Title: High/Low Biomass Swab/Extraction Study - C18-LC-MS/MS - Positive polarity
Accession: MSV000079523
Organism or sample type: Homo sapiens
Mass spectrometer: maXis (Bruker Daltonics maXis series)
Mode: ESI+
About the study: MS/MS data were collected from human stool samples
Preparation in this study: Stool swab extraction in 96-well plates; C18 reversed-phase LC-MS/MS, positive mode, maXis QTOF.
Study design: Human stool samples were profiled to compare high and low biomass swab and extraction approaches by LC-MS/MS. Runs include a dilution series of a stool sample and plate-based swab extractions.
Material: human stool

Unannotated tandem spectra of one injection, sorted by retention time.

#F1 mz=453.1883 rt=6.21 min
strong (>30%): 114.0919 163.0747 453.1900
medium (5-30%): 110.0684 285.1616 331.1517 332.1482 343.1552 416.3336 435.3203
weak (<5%): 121.0708 273.1130 433.3122 451.2954

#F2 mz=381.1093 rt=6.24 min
strong (>30%): 381.1094
medium (5-30%): 126.1226 127.1047 131.0872 147.1125 193.1014 195.1707 236.1615 242.0333 271.1526 277.2233 301.1074 317.2573 342.2362

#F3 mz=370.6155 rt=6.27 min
strong (>30%): 105.0339 163.0755
medium (5-30%): 106.0369 159.1235 164.0783 165.0834 311.0526 335.4078
weak (<5%): 77.0391 95.0533 116.0565 121.0635 125.0933 275.0350

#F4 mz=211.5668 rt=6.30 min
strong (>30%): 105.0344 106.0361 133.0181 141.1011 149.0610 161.9982 178.9994
medium (5-30%): 143.9970 160.9917 163.0722 177.1613 180.8320 194.1228 209.0652

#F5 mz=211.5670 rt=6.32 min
strong (>30%): 105.0344
medium (5-30%): 149.0594 149.0824 151.0625 160.9921 163.0745 175.0006 176.1518 179.0006 179.1064 179.7935 186.0370 197.0087 209.0677

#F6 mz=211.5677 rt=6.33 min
strong (>30%): 105.0333 117.0053 149.0642 160.9915 197.0108
medium (5-30%): 109.1037 132.8943 137.0449 150.0696 151.1456 179.0010 180.0175 199.0428 209.0642

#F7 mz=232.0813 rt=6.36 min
strong (>30%): 105.0337 160.9917 179.0022 197.0104 209.0651
medium (5-30%): 106.0367 163.0750 172.0948 173.0500 198.0144 211.0616 215.0249 218.0687 221.0744

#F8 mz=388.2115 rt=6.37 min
strong (>30%): 83.0832 105.0312 139.1102 149.1382 155.0942 163.0754 227.0971 247.1239 265.1176 280.2647 311.2560 371.2361 371.2911 386.0958

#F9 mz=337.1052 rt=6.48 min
strong (>30%): 337.1048
medium (5-30%): 105.0331 151.0990 153.1638 207.1012 208.1025 210.1553 213.0532 221.1575 223.1264 249.1907 327.1825 327.6754 328.1909

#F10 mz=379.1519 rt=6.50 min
strong (>30%): 379.1516
medium (5-30%): 340.9947 365.9985 377.2254
weak (<5%): 107.0858 121.1008 157.1410 184.0732 261.1109 298.1311 307.1443 309.1546 349.0639 360.1946

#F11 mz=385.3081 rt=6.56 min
strong (>30%): 85.1085 109.1007 121.1020 133.0882 137.1300 163.1588 177.1217 181.1229 195.1339 203.1821 240.1224 312.7511 354.7022 368.3369

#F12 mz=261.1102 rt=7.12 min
strong (>30%): 261.1126
medium (5-30%): 160.1887 184.0947 200.7769 210.1582 230.1329 234.0431 243.1174 244.1260 259.1525
weak (<5%): 131.0942 205.0135 225.1415 227.2016

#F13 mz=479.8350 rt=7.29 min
strong (>30%): 89.0600 133.0874 144.0784 177.1127 283.1728 373.2151 382.3189 401.3421 443.3510 465.3814 471.3223 471.8239 479.8281
medium (5-30%): 313.2104

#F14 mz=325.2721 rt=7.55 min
strong (>30%): 325.2725
medium (5-30%): 95.0825 177.1666 186.1400 186.2241 240.2186 261.2150 264.1344 267.2097 285.2773 291.2543 301.0565 309.2473 311.2981

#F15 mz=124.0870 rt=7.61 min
strong (>30%): 124.0876
medium (5-30%): 116.8567

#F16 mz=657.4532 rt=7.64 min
strong (>30%): 657.4569
medium (5-30%): 427.3575 496.4393
weak (<5%): 141.1009 171.0983 215.1391 217.2000 227.1148 241.1654 337.2822 357.1786 362.2465 436.3229 641.4976

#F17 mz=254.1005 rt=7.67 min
strong (>30%): 172.0957 254.1033
medium (5-30%): 87.0425 109.1002 110.9018 135.1151 153.1220 161.0985 173.0971 180.1694 211.0758 219.1466 221.0643 239.1411

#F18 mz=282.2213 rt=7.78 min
strong (>30%): 282.2224
medium (5-30%): 83.0851 123.0802 134.0994 151.0405 155.1040 186.1129 189.1084 210.1263 211.1395 213.0244 227.7566 259.0920 264.1569

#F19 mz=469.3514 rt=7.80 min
strong (>30%): 469.3510
medium (5-30%): 83.0837 95.0848 121.1044 157.0860 175.1000 195.1388 209.1767 213.1104 357.2502 449.3837 450.3916 453.3432 467.3323

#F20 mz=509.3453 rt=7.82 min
strong (>30%): 509.3447
medium (5-30%): 97.0624 162.0564 191.1233 191.1783 239.2358 239.2735 261.1089 449.3462 453.3334 456.9865 469.3736 471.3412 507.3427

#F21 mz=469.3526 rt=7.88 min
strong (>30%): 121.1052 195.1017 198.1544 208.1255 225.1688 231.2190 409.3493 451.2286 453.3488 467.3246 467.3513 467.3790 469.3504
medium (5-30%): 203.1788

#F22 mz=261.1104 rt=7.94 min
strong (>30%): 261.1095
medium (5-30%): 139.0748 160.1057 171.0826 186.1126 191.1423 201.1010 204.1178 240.9584 243.1887 244.1663
weak (<5%): 176.0777 189.1109 225.1086

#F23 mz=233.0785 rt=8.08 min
strong (>30%): 172.0952 233.0786
medium (5-30%): 86.9177 87.0430 154.9632 155.0795 172.1222 190.1227 192.1089 214.1085 217.0979
weak (<5%): 173.1044

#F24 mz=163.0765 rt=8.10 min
strong (>30%): 105.0321 106.0485 123.0980 163.0732
medium (5-30%): 106.0730 121.0769 126.9595

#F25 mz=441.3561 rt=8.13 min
strong (>30%): 441.3566
medium (5-30%): 95.0864 141.0917 143.0872 191.1791 194.0703 204.1466 215.1832 243.2208 250.2531 311.2842 421.3490 425.3425 439.3567

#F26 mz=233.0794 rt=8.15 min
strong (>30%): 172.0974 233.0788
medium (5-30%): 87.0697 95.0825 158.0821 159.0886 163.1009 173.1001 174.1625 175.1058 191.0629 216.0998

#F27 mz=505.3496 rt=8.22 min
strong (>30%): 505.3481
medium (5-30%): 123.0447 181.0456 190.0909 199.1306 230.0906 239.2362 241.2022 265.7066 463.3391 463.3661 470.8471 481.3657 503.3683

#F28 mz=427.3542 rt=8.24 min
strong (>30%): 95.0831 109.1033 121.1029 191.1793 271.2397 408.3477 425.3317 427.3509
medium (5-30%): 137.1402 201.1696 233.1498 287.2470 393.3559 409.3547

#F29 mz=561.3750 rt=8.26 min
strong (>30%): 561.3736
medium (5-30%): 76.0770 125.0820 249.1083 305.1253 559.3323 559.4012
weak (<5%): 206.1822 225.0876 343.2854 349.2752 395.7095 469.4200 559.2994

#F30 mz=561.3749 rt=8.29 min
strong (>30%): 561.3729
medium (5-30%): 113.0898 114.0921 169.1185 195.1236 233.1171 235.1473 249.1080 261.1115 290.1823 313.2754 476.3592 559.4095
weak (<5%): 265.2141

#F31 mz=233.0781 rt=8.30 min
strong (>30%): 87.0442 172.0984 233.0801
medium (5-30%): 86.1019 158.0893 160.0904 164.9491 173.0982 181.0241 185.0967 186.1233 188.1250 199.9774 211.0004

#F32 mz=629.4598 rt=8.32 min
strong (>30%): 125.0962 178.1310 227.1255 327.3188 343.2486 373.2167 423.3585 424.3481 441.3610 455.3695 469.3488 611.4385 627.3848 627.4236

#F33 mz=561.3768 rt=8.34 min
strong (>30%): 561.3711
medium (5-30%): 124.0877 125.0575 133.0979 141.1691 157.1232 264.2402 265.9980 283.1602 381.3081 542.4213 546.2249 559.3545 559.3846

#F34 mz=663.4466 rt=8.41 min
strong (>30%): 661.4595 663.4526
medium (5-30%): 165.1128 199.1436 223.0924 233.1802 337.2274 393.2342 407.2032 409.2203 484.3602 495.2777 625.4625 626.4484

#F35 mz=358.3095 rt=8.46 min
strong (>30%): 358.3099
medium (5-30%): 105.0342 163.0739
weak (<5%): 133.1028 164.0773 178.9604 185.1132 198.1292 238.1306 240.7363 255.2308 343.1569 356.2861 356.3331

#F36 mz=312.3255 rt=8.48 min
strong (>30%): 312.3276
medium (5-30%): 91.0546 95.0843 109.1066 113.1352 157.1309 229.1988 293.2875 297.2699
weak (<5%): 153.1637 155.1138 200.1745 211.0901 293.1638

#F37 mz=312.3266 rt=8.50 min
strong (>30%): 312.3247
medium (5-30%): 85.1032 97.0290 110.1076 149.0652 161.1313 193.1598 200.0818 211.1365 212.1691 223.1383 227.2017 275.2016 276.2910

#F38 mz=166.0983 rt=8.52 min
strong (>30%): 109.0605 124.0890 166.0975
medium (5-30%): 96.0794 107.0599 125.0708 125.9663

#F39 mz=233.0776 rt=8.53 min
strong (>30%): 172.0994 233.0804
medium (5-30%): 87.0453 111.0985 126.9612 144.1112 167.8239 173.0946 174.1122 176.0933 192.0805 200.7823 216.1109

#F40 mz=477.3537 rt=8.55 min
strong (>30%): 477.3554
medium (5-30%): 99.1118 122.0233 127.0731 137.0117 137.0792 145.1032 175.1129 183.2051 189.1241 261.1143 365.1498 391.2837 398.2480

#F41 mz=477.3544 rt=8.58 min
strong (>30%): 477.3542
medium (5-30%): 143.1082 158.0718 166.0925 172.0876 191.1064 197.1590 365.1468 397.3010 424.0422 440.3640 463.3616 475.3242 475.4179

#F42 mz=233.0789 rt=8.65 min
strong (>30%): 172.0979 233.0796
medium (5-30%): 76.1014 87.0399 125.0800 133.0960 161.0657 164.0315 173.1014 174.0995 188.0926 190.0966 214.1227 216.0383

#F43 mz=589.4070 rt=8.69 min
strong (>30%): 589.4060
medium (5-30%): 109.0317 121.1053 313.2690 319.1484 333.1688 335.1832 335.2110 391.2460 409.3440 501.1440 586.8851 587.4191 587.4501

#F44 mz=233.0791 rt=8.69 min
strong (>30%): 172.0945 173.1041 233.0783
medium (5-30%): 87.0459 130.0878 130.9646 158.0771 186.1129 187.1178 190.0967 191.9020 204.1578 211.9637
weak (<5%): 87.1142

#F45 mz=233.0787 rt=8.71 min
strong (>30%): 87.0428 172.0955 233.0788
medium (5-30%): 130.0856 153.0902 161.0684 173.0957 174.0839 175.1295 191.0794 230.8758

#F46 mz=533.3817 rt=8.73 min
strong (>30%): 533.3816
medium (5-30%): 337.1030 531.3854
weak (<5%): 97.0720 181.0483 193.1210 223.0936 227.1596 237.2293 303.1959 365.1392 485.3511 487.3749 497.4135

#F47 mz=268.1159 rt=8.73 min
strong (>30%): 186.1112 268.1165
medium (5-30%): 86.0577 87.0424 95.0842 98.9795 100.0803 101.0593 147.0620 168.1179 172.0967 176.1119 249.1569 250.1481

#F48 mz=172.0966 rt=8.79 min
strong (>30%): 87.0436 98.0953 112.0773 113.0582 114.0901 154.0730 172.0932

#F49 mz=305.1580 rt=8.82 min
strong (>30%): 305.1554
medium (5-30%): 107.0724 109.1022 147.1104 168.8483 169.0473 207.1915 211.1192 225.1714 238.0846 248.1342 262.1120 293.6851 294.1845

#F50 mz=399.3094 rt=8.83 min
strong (>30%): 261.1119 399.3102
medium (5-30%): 101.0614 143.1084 147.1176 153.0654 193.1156 215.1800 233.1833 254.0982 255.0530 365.3447 397.1827 397.3782

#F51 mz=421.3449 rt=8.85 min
strong (>30%): 121.1000 127.1458 175.1530 217.1599 421.3455
medium (5-30%): 85.0995 107.0888 163.1742 173.1319 195.1181 228.0624 349.1973 376.3299 377.3319

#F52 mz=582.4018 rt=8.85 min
strong (>30%): 580.4296 582.3999
medium (5-30%): 115.1139 243.1746 267.1150 267.1525 277.2235 337.1007 345.2517 365.1398 567.4199 579.4216 579.9518 580.5903

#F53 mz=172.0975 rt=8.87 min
strong (>30%): 112.0541 125.1310 172.1003
weak (<5%): 93.1208

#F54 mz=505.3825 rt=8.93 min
strong (>30%): 503.5983 505.3842
medium (5-30%): 95.0861 108.0455 165.1254 172.1451 261.1180 268.1120 415.3221 427.2993 430.2552 451.3968 463.3488 489.4309

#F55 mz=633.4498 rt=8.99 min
strong (>30%): 211.0949 301.2259 395.3708 631.4454
medium (5-30%): 144.0759 171.1012 174.1601 229.1392 272.1987 320.1619 413.3804 425.3797 595.4520 630.4804

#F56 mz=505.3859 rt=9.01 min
strong (>30%): 505.3887
medium (5-30%): 171.1429 172.0981 191.1311 191.1779 200.0506 261.1069 265.1428 268.1085 280.1907 352.1645 365.1351 439.7384 503.3818

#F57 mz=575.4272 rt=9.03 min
strong (>30%): 317.1706 573.4072 575.4251
medium (5-30%): 205.1557 232.1095 248.0556 261.1109 265.1494 293.1704 318.1756 319.1933 337.1043 365.1374 534.7992

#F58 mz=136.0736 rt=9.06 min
strong (>30%): 94.0614 134.0656 136.0765

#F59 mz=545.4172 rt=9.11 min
strong (>30%): 261.1451 545.4144
medium (5-30%): 119.0812 214.1577 233.1167 235.1306 261.1051 307.1447 337.1042 353.2183 365.1437 371.1634 543.3913 543.4255

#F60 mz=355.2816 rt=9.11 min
strong (>30%): 355.2826
medium (5-30%): 90.9713 132.9906 139.0539 172.0907 173.1068 196.0556 205.1420 232.1191 255.1485 283.1678 332.3096 338.2727 353.0875

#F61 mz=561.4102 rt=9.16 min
strong (>30%): 561.4072
medium (5-30%): 77.0250 93.0670 95.0551 129.0532 179.0739 182.0849 206.1221 226.9526 244.1629 325.1944 378.8663 559.3765 559.4235

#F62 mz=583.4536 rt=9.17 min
strong (>30%): 411.3617 583.4539
medium (5-30%): 94.0691 267.1590 293.1944 337.0986 338.1148 365.1404 397.3473 412.3631 519.4170 580.4365 581.4246 581.8869

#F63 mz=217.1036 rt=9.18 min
strong (>30%): 217.1048
medium (5-30%): 135.0896 138.0753 148.9826 149.0845 158.0804 159.1134 161.0857 173.0227 176.0802 176.1093 200.1210 201.0869 214.2009

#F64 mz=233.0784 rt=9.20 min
strong (>30%): 172.0979 233.0792
medium (5-30%): 75.0005 107.0621 124.0880 130.0854 134.0932 158.0819 173.1274 190.1321 192.1387 208.1053 217.1003 218.1150

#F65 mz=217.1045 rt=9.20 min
strong (>30%): 217.1049
medium (5-30%): 80.9494 123.0999 134.0794 148.0789 157.1559 158.0780 177.1346 179.2285 188.0516 188.1525
weak (<5%): 138.8873

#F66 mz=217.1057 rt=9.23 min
strong (>30%): 217.1059
medium (5-30%): 80.9468 82.9436 90.9792 90.9922 146.0802 158.0808 161.0507 161.0810 172.1089 173.0832 176.1069 187.0906 200.0989

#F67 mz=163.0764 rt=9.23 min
strong (>30%): 105.0332 136.0853 137.0682 163.0784
medium (5-30%): 115.1567 155.1660

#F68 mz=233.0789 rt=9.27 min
strong (>30%): 172.0966 233.0782
medium (5-30%): 88.0446 109.1024 130.0833 158.0797 168.9571 188.0792 189.0835 207.1030 208.9009 208.9210 216.1204
weak (<5%): 207.0258

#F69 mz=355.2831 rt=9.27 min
strong (>30%): 355.2851
medium (5-30%): 90.9713 101.0855 235.2374 269.2025 282.2386 309.2923 310.3448 336.3215 337.2205 339.3560 347.3133 353.1586 353.3524

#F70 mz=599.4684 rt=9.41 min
strong (>30%): 317.1717 411.3640
medium (5-30%): 124.0881 268.1042 295.1904 296.1961 308.1944 313.1284 365.1371 366.1406 412.3646 413.3698 596.9221 597.4666

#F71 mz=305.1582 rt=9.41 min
strong (>30%): 305.1574
medium (5-30%): 80.9495 111.1177 162.9334 207.0972 219.1590 221.1502 245.1681 247.2083 265.0399 269.1861 289.1388 289.2085 303.1749

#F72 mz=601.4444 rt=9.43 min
strong (>30%): 317.1732 365.1349 411.3624 412.3660 601.4448
medium (5-30%): 261.1076 315.1585 318.1767 319.1858 319.2267 413.3753 598.4580 599.4257 599.4897

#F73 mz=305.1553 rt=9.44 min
strong (>30%): 305.1578
medium (5-30%): 158.9683 166.0571 171.1062 196.1113 209.0819 212.2272 236.9205 237.8916 245.9563 288.2457 289.0970 293.2018 303.1397

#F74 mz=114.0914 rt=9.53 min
strong (>30%): 114.0910
medium (5-30%): 96.0810

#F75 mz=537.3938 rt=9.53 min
strong (>30%): 537.3947
medium (5-30%): 97.0662 158.9607 179.1222 184.8942 193.1571 194.0949 261.1323 354.9914 356.2211 367.2549 483.2583 534.4341 535.4248

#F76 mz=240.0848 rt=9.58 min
strong (>30%): 163.0740 172.0986 173.1014 240.0835
medium (5-30%): 87.0400 149.1090 153.0876 158.0809 166.1082 184.2082 199.0904 201.0589 212.1258 226.0883

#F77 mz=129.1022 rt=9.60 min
strong (>30%): 129.1020
medium (5-30%): 99.0585

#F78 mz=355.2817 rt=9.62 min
strong (>30%): 355.2804
medium (5-30%): 81.8749 90.9786 98.1050 110.0782 124.0856 148.9364 172.1528 175.1264 249.2562 331.3127 353.1925 353.2266 353.3502

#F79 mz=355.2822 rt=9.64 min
strong (>30%): 355.2811
medium (5-30%): 112.0752 125.1310 163.0346 163.1057 190.0060 226.2166 260.1424 282.2848 283.1673 292.2793 294.9366 298.8557 353.3527

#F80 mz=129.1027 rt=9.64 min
strong (>30%): 129.1015
medium (5-30%): 87.0436

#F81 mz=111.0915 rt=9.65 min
strong (>30%): 111.0923
medium (5-30%): 100.0127

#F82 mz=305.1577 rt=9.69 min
strong (>30%): 305.1597
medium (5-30%): 113.0585 141.0397 147.1033 152.1176 192.1225 220.0695 223.1001 236.8992 240.0894 243.0745 249.1288 303.0920 303.1284

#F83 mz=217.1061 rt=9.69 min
strong (>30%): 114.0882 135.1431 158.0839 176.1282 217.1068
medium (5-30%): 90.9770 121.9646 145.0991 150.1013 163.0984 173.0990 176.0780 194.0232 200.0483

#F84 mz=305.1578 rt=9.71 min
strong (>30%): 305.1572
medium (5-30%): 113.0628 162.0643 174.0684 201.0594 207.1262 219.0769 248.1004 249.1067 273.1316 288.1382 289.1414 303.1201

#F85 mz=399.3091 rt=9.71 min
strong (>30%): 399.3093
medium (5-30%): 120.9021 144.9963 162.9920 172.0441 184.8893 233.0777 266.1809 328.1372 359.7656 396.8669 397.2829 397.3242 397.3721

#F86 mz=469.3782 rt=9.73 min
strong (>30%): 287.1768 469.3772
medium (5-30%): 158.0922 165.1309 175.0348 186.8977 202.0781 226.1125 228.2311 233.0743 261.1067 373.3039 467.2958 467.3766

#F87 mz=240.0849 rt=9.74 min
strong (>30%): 90.9770 107.1116 112.0881 123.0803 132.0888 153.0902 158.0806 163.0750 172.1003 172.1299 186.2161 198.2218 238.1217 240.0862

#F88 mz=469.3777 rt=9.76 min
strong (>30%): 469.3798
medium (5-30%): 88.0334 119.0878 129.1031 130.1016 219.1886 230.9968 263.0726 282.2888 287.1761 305.1898 367.1298 466.5306 467.3752

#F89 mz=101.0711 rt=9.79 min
strong (>30%): 101.0718
medium (5-30%): 100.0865 100.1243 101.1065 101.1335

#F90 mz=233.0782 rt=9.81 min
strong (>30%): 87.0427 172.0948 233.0810
medium (5-30%): 97.0778 120.0854 150.0887 153.1415 158.0843 165.9234 173.0985 189.0807 190.9078 192.1109 214.1368

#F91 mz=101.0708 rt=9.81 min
strong (>30%): 101.0716
medium (5-30%): 85.3196 85.5107
